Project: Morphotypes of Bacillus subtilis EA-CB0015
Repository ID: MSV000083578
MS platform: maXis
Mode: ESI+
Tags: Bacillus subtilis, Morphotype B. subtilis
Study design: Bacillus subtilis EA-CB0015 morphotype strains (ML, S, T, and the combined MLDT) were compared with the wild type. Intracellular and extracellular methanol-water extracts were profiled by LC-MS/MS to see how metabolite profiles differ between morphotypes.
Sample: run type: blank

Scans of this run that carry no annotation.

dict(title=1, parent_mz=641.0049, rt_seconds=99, mzs=[641.0052, 631.5123, 617.9700, 603.0361, 602.9893, 602.0217, 582.0168, 562.0334, 538.0341, 521.9963, 455.9808, 228.9712, 207.0084, 147.9522], intensities=[14, 7, 5, 9, 5, 100, 16, 5, 5, 6, 5, 5, 6, 5])

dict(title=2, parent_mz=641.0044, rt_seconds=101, mzs=[637.9722, 622.0377, 603.0330, 602.0245, 601.9040, 518.0165, 494.8195, 464.9462, 455.9921, 371.9496, 337.0114, 288.9153, 250.8050, 168.0014], intensities=[11, 5, 11, 100, 7, 6, 6, 5, 6, 5, 6, 5, 6, 8])

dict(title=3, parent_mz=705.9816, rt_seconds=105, mzs=[705.9895, 685.9564, 645.0112, 644.0131, 622.0154, 614.7414, 602.0298, 601.9608, 582.0049, 547.8249, 537.9976, 517.9804, 396.8161, 372.8552], intensities=[28, 6, 22, 100, 15, 8, 29, 7, 6, 6, 6, 5, 6, 5])

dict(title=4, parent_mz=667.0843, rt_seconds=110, mzs=[624.0125, 623.0383, 622.9651, 622.0301, 621.8742, 601.9937, 540.0126, 393.9688, 354.9483], intensities=[5, 13, 4, 100, 5, 5, 9, 11, 5])

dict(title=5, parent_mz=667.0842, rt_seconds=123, mzs=[623.0231, 622.0329, 621.9561, 602.0254, 539.9957, 492.9631, 475.9813, 413.9790, 228.9866, 214.9581], intensities=[14, 100, 12, 23, 5, 4, 5, 5, 6, 5])

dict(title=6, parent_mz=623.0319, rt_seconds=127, mzs=[623.0322, 558.0172, 541.0114, 540.0054, 477.9892, 475.9944, 457.9828, 455.9879, 415.9723, 413.9756, 393.9689, 351.9594, 331.9528, 289.9437], intensities=[84, 36, 12, 100, 39, 23, 7, 20, 15, 16, 23, 11, 14, 8])

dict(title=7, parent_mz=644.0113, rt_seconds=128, mzs=[644.0118, 641.0311, 639.9822, 639.9300, 617.9774, 603.0714, 603.0272, 602.0199, 582.0098, 539.9994, 517.9997, 455.9893, 400.8250, 394.9781], intensities=[43, 8, 7, 8, 7, 9, 16, 100, 19, 11, 9, 13, 7, 6])

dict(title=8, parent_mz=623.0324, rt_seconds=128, mzs=[623.0317, 558.0157, 541.0079, 540.0060, 477.9878, 475.9921, 457.9854, 455.9876, 415.9720, 413.9773, 393.9690, 351.9611, 331.9533, 289.9432], intensities=[90, 36, 12, 100, 40, 20, 5, 18, 14, 14, 22, 8, 13, 8])

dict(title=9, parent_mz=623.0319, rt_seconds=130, mzs=[623.0314, 558.0153, 541.0095, 540.0056, 477.9880, 475.9939, 455.9862, 415.9719, 413.9769, 393.9706, 353.9543, 351.9610, 331.9532, 289.9421], intensities=[100, 34, 11, 99, 39, 20, 21, 15, 15, 23, 6, 9, 12, 6])

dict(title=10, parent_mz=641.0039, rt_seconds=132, mzs=[641.0037, 638.9838, 622.0363, 603.0176, 602.0235, 583.0115, 582.0101, 540.0200, 518.0178, 513.2134, 464.8405, 455.9904, 435.9723, 412.8993], intensities=[7, 7, 7, 16, 100, 7, 7, 10, 6, 6, 6, 7, 6, 5])

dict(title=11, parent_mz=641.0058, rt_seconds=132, mzs=[637.9756, 622.0268, 603.0311, 602.0269, 583.0086, 562.8281, 539.8658, 522.0122, 517.9993, 455.9842, 381.0357, 373.9507, 306.0635, 125.9912], intensities=[5, 5, 12, 100, 7, 5, 5, 6, 14, 4, 4, 4, 5, 5])

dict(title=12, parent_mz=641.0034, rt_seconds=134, mzs=[640.9956, 619.9531, 603.0309, 602.0202, 584.0106, 582.0178, 561.9942, 540.0061, 397.9797, 354.0047, 290.0002, 287.9574, 204.9858, 125.9889], intensities=[11, 7, 16, 100, 7, 9, 7, 25, 5, 6, 6, 9, 7, 6])
